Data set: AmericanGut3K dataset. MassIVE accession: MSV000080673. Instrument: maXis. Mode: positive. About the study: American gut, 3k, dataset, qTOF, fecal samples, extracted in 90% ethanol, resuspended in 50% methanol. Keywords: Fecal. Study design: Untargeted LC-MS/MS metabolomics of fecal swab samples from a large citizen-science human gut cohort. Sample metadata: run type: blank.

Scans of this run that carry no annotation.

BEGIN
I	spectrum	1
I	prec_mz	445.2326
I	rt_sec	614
# m/z,Intensity
95.085,250
132.986,365
165.084,281
181.045,333
188.906,354
206.889,198
208.040,198
210.821,250
233.109,281
239.098,261
277.906,354
344.421,292
359.222,261
360.017,177
399.236,896
402.978,323
443.144,229
443.201,552
443.246,490
443.299,1000
443.338,427
END

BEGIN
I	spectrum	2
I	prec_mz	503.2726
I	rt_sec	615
# m/z,Intensity
123.086,330
149.024,229
177.115,294
180.986,174
184.886,202
190.900,165
201.066,193
206.936,184
209.079,266
213.134,257
245.055,284
263.174,275
271.115,174
291.117,303
304.925,202
305.195,156
334.006,211
343.171,156
357.182,174
400.265,229
418.894,211
433.018,321
444.084,239
457.301,395
458.276,220
500.355,202
501.199,330
501.340,1000
END

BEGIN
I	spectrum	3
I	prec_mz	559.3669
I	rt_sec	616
# m/z,Intensity
80.947,362
88.046,420
117.957,478
133.081,333
177.115,435
180.097,420
190.896,391
235.160,406
324.106,449
352.662,435
358.980,391
380.120,551
399.244,580
411.276,348
420.337,362
431.271,449
457.287,493
486.420,391
493.103,638
503.283,449
515.315,464
515.946,348
516.125,464
518.899,377
556.405,536
557.371,1000
557.451,565
557.535,435
END

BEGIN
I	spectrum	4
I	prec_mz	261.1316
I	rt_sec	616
# m/z,Intensity
74.958,69
87.044,85
90.976,77
130.951,56
135.002,62
168.961,97
179.049,110
202.164,82
203.150,64
226.099,77
230.862,59
237.892,115
238.877,49
243.885,59
251.907,210
256.890,54
261.130,1000
END

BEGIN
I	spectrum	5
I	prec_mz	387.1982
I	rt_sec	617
# m/z,Intensity
80.946,49
82.026,31
82.944,38
89.065,37
132.985,49
153.129,29
208.874,32
218.069,59
252.976,39
259.138,39
259.197,31
304.976,24
324.993,25
336.958,27
337.841,29
341.193,90
342.197,63
357.184,27
368.262,49
384.807,46
385.146,25
385.255,222
387.197,1000
END

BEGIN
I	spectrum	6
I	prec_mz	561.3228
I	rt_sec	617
# m/z,Intensity
81.029,39
117.955,37
128.103,39
190.882,58
206.874,45
222.977,50
247.165,40
303.806,40
310.309,141
311.321,40
328.850,63
336.219,43
415.242,45
426.754,45
457.279,79
458.284,122
485.027,45
514.308,59
515.320,101
523.512,37
558.373,39
558.965,50
559.018,55
559.198,45
559.384,1000
559.448,82
559.516,549
561.325,965
END

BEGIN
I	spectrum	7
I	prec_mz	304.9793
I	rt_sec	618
# m/z,Intensity
80.947,651
91.056,1000
184.887,558
233.888,395
251.974,628
263.125,768
288.200,465
303.098,930
303.182,582
END

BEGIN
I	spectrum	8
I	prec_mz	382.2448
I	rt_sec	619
# m/z,Intensity
80.944,298
87.043,1000
90.978,330
117.961,351
126.065,298
133.087,638
176.070,223
185.014,277
190.898,192
203.129,340
218.956,213
222.149,277
225.886,234
279.230,351
281.122,245
314.349,298
338.181,202
338.286,234
341.237,287
END

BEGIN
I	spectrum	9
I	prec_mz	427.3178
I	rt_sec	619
# m/z,Intensity
89.060,196
90.976,1000
132.984,313
163.000,223
176.067,295
189.035,214
192.896,196
202.971,232
209.983,259
236.994,232
240.170,268
248.908,241
252.090,214
255.049,152
258.950,152
262.978,188
268.261,214
301.123,259
309.168,214
360.825,188
375.217,188
384.966,259
393.248,161
409.267,259
423.976,268
425.216,652
425.286,205
425.358,188
END

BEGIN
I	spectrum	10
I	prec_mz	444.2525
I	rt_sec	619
# m/z,Intensity
106.949,303
107.968,879
115.964,318
163.111,379
173.133,273
205.180,500
223.062,348
268.853,500
271.161,424
277.916,348
325.133,303
339.216,394
339.985,500
341.239,242
345.241,242
348.061,515
374.036,258
399.224,1000
401.212,303
402.247,515
404.911,318
441.286,546
END

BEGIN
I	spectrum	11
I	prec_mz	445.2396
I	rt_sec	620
# m/z,Intensity
107.967,65
140.990,47
171.082,44
217.085,43
268.319,67
275.029,52
278.897,33
286.877,36
291.233,59
341.118,39
342.205,67
353.810,34
371.258,67
375.826,46
384.017,29
396.669,28
398.421,52
399.241,116
400.241,34
406.757,39
415.150,44
443.260,31
443.301,159
445.240,1000
END

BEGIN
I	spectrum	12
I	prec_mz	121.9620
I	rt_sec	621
# m/z,Intensity
103.052,35
113.960,44
121.966,1000
END
